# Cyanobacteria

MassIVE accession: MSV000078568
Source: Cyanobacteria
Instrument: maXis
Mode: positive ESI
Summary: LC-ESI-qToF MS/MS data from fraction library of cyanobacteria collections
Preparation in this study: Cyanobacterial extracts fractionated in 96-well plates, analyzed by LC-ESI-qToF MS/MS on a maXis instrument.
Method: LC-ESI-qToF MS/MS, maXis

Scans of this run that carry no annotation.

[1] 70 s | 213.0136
strong (>30%): 106.9984 137.0005 146.0062
medium (5-30%): 82.9707 89.1027 97.9935 116.0053 134.9788 135.0480 138.0002 139.0349 147.0021 176.0068 190.0515

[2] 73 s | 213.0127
strong (>30%): 137.0011 146.0065
medium (5-30%): 97.9922 106.9993 116.0052 134.9758 135.0525 138.0005 147.0030 176.0084 177.0083
weak (<5%): 45.9790 163.9777

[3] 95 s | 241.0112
strong (>30%): 162.9720 180.9845
medium (5-30%): 97.9557 109.0967 116.9692 133.1025 134.9777 163.9774 164.9717 170.9966 180.9143 182.9871 193.0806 198.9962

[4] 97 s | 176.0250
strong (>30%): 101.0015 106.9981 116.0045 137.0004 138.0002 146.0063
medium (5-30%): 97.9947 126.0100 137.1595 140.0089 145.9652 147.0029 148.0011 156.9583

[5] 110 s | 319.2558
strong (>30%): 162.9715 180.9832 240.9853
medium (5-30%): 114.9701 133.9465 146.0085 159.9765 163.9768 182.9811 198.9904 206.9518 242.9787 248.9056 282.0648

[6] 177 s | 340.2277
strong (>30%): 125.0439 150.0660 193.0477 217.0535 225.1300 235.0959 245.0970 277.1079 278.0760 321.2650 322.1890 322.7825 323.1856 324.2021

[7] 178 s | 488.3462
strong (>30%): 147.9989 204.1507 376.1278 412.2882 486.2119
medium (5-30%): 189.0901 272.0406 318.1003 345.9852 347.1187 375.0392 411.2263 417.1994 485.1928

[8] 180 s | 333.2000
strong (>30%): 109.1054 167.0575 182.9681 197.9724 214.0479 258.2753 289.1418 331.1535
medium (5-30%): 116.0547 173.0982 174.0393 191.8060 215.1410 231.1319

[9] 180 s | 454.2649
strong (>30%): 161.0130 162.1030 169.1135 177.0869 191.1122 288.1241 297.7431 303.0747 343.1860 389.2518 416.0587 430.6533 431.4547 436.2830

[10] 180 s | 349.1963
strong (>30%): 287.1251 347.1470
medium (5-30%): 265.1572 265.7764 272.1558 283.1594 285.0375 288.1335 289.1506 290.1461 303.1219 305.1356 305.1670 347.2445

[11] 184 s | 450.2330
strong (>30%): 105.0653 149.0172 160.0345 203.0433 207.0950 220.1276 228.0682 273.0817 328.1668 332.0966 336.1883 341.9258 355.2656 447.2398

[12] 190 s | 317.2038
strong (>30%): 162.9723 240.9861 315.1524
medium (5-30%): 180.9825 199.0428 203.1454 205.1582 226.2209 240.1751 258.9958 272.2051 281.1500 299.1602 315.2242

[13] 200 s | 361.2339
strong (>30%): 109.0995 144.0918 149.1366 173.1401 210.8895 249.1354 283.9904 289.8751 313.1434 318.1171 358.2240 359.1284 359.1860 359.2162

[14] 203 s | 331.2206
strong (>30%): 67.0477 122.0724 133.0983 137.0247 161.0532 165.1213 176.0477 188.9807 264.9593 287.1946 293.2042 308.0585 309.1561 329.1734

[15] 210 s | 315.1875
strong (>30%): 97.0287 107.0883 151.0769 162.9725 182.1104 183.1752 188.9944 193.1640 206.0686 240.9856 241.8837 249.0818 276.1154 299.1555

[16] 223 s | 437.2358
strong (>30%): 176.0685 235.2575 258.1115 264.1045 281.0699 339.6593 343.8821 356.9025 360.9225 364.6537 365.2163 394.9875 420.0731 435.2108

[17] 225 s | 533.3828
strong (>30%): 179.0833 221.2152 250.1755 350.1909 355.0293 363.2456 364.8515 375.1947 379.1770 437.1921 439.1919 452.0316 481.1598 497.3731

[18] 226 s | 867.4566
strong (>30%): 453.1672 454.1650
medium (5-30%): 226.9458 306.8963 319.2139 346.1404 406.1898 437.1918 438.1984 606.8499 614.7917 732.3945 760.4325 776.9267

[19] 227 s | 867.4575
strong (>30%): 453.1665
medium (5-30%): 454.1681 455.1662 456.1792
weak (<5%): 437.1966

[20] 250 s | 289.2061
strong (>30%): 136.9828 188.8359 192.1837 203.1458 213.1696 230.1075 232.0766 239.0637 249.1479 269.2062 271.1686 274.1551 287.1324 287.3096

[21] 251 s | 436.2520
strong (>30%): 229.9442 260.8489 270.9160 278.2163 289.0790 305.2568 313.0830 359.3654 365.1862 374.0570 385.9449 387.9880 408.8570 434.2931

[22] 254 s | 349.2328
strong (>30%): 128.0938 189.9640 201.1568 222.1398 224.9720 226.0148 230.0832 237.0772 246.0981 262.8389 282.0820 287.2317 287.9133 347.2542

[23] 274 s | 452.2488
strong (>30%): 199.0852 244.9383 255.1417 324.2070 331.2562 340.1880 343.2998 349.7557 354.1296 368.1402 371.2303 371.2917 396.1812 398.1500

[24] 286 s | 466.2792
strong (>30%): 234.1405 279.9537 286.1196 300.0989 329.2094 346.1367 351.1805 375.1892 389.2080 390.2102 412.4778 419.1562 423.1479 441.1509

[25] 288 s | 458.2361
strong (>30%): 111.0591 148.9733 157.0979 168.1363 180.9813 231.0797 283.1686 348.1234 352.2302 356.1884 357.3986 362.1366 421.3257 437.2505

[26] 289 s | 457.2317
strong (>30%): 111.0468 128.0778 294.3209 315.1670 360.1348 380.2044 408.0164 409.1787 413.0638 418.0609 421.9348 424.2226 424.4644 425.1493

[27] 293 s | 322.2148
strong (>30%): 137.0106 179.0727 270.1763 276.1769 280.1369 304.1698
medium (5-30%): 144.0437 166.0199 178.0675 180.0787 183.1401 224.1102 303.2300 306.1704

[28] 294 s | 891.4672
strong (>30%): 457.1869 459.1841
medium (5-30%): 458.1875 460.1918 460.4042
weak (<5%): 257.0930 358.1443 360.1368 458.0505 817.2468

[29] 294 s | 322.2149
strong (>30%): 276.1772 304.1725
medium (5-30%): 106.0818 121.0327 137.0293 149.0296 176.1428 179.0836 181.0888 280.1349 289.2192 304.0694 305.1762 320.2296

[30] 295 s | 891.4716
strong (>30%): 457.1859 458.1899 459.1841
medium (5-30%): 360.1379 457.0805 460.1860
weak (<5%): 192.7992 316.8972 369.1670 416.7892 510.1145 832.4136 843.3278 843.6398
